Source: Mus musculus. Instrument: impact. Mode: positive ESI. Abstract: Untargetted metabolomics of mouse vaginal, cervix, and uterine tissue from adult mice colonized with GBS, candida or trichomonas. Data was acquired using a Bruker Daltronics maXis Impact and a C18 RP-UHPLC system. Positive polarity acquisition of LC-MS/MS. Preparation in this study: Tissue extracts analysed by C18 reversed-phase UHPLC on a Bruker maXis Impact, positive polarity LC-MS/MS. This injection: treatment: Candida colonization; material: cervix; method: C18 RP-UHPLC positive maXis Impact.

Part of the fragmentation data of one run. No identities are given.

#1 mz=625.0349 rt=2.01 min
540.0056|10%;622.0290|100%;623.0317|18%

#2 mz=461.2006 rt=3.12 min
120.0820|2%;162.0259|2%;459.1226|2%;459.1848|35%;461.2001|100%

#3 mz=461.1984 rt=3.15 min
102.0921|5%;139.1133|6%;202.1079|5%;458.3317|6%;459.1839|25%;461.1997|100%

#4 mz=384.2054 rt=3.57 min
89.0606|14%;102.0895|7%;202.1075|8%;251.0790|9%;331.2139|16%;381.1932|10%;381.6958|15%;382.2055|7%;384.2059|100%

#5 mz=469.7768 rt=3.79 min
89.0598|100%;133.0869|90%;177.1115|60%;221.1388|48%;277.0973|55%

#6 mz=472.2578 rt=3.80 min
89.0614|12%;133.0845|9%;202.1056|6%;469.2484|20%;469.7529|11%;470.2629|6%;472.2584|100%

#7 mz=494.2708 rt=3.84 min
133.0853|7%;177.1105|3%;196.0797|3%;202.1071|3%;367.0432|3%;385.0460|7%;491.2589|15%;491.7675|6%;492.2644|9%;494.2725|100%

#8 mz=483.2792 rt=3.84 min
89.0605|5%;133.0861|10%;156.0112|12%;156.0773|14%;311.0827|27%;312.0820|5%;349.0293|6%;367.0392|17%;370.0312|8%;385.0490|100%;386.0547|15%;387.0425|6%;389.0555|4%;403.0588|7%

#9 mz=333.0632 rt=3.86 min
108.0441|9%;156.0093|8%;156.0761|5%;157.0143|5%;177.0508|7%;202.1060|5%;230.0424|4%;325.0708|4%;331.2171|4%;333.0617|100%

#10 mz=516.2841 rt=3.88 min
89.0607|4%;133.0841|6%;333.0627|4%;367.0365|3%;513.2786|9%;513.7746|5%;514.2758|5%;516.2847|100%

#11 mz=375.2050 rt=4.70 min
134.0561|4%;135.0663|6%;331.2132|4%;373.1903|22%;375.2043|100%

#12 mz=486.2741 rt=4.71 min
425.8362|4%;484.2568|8%;486.2745|100%
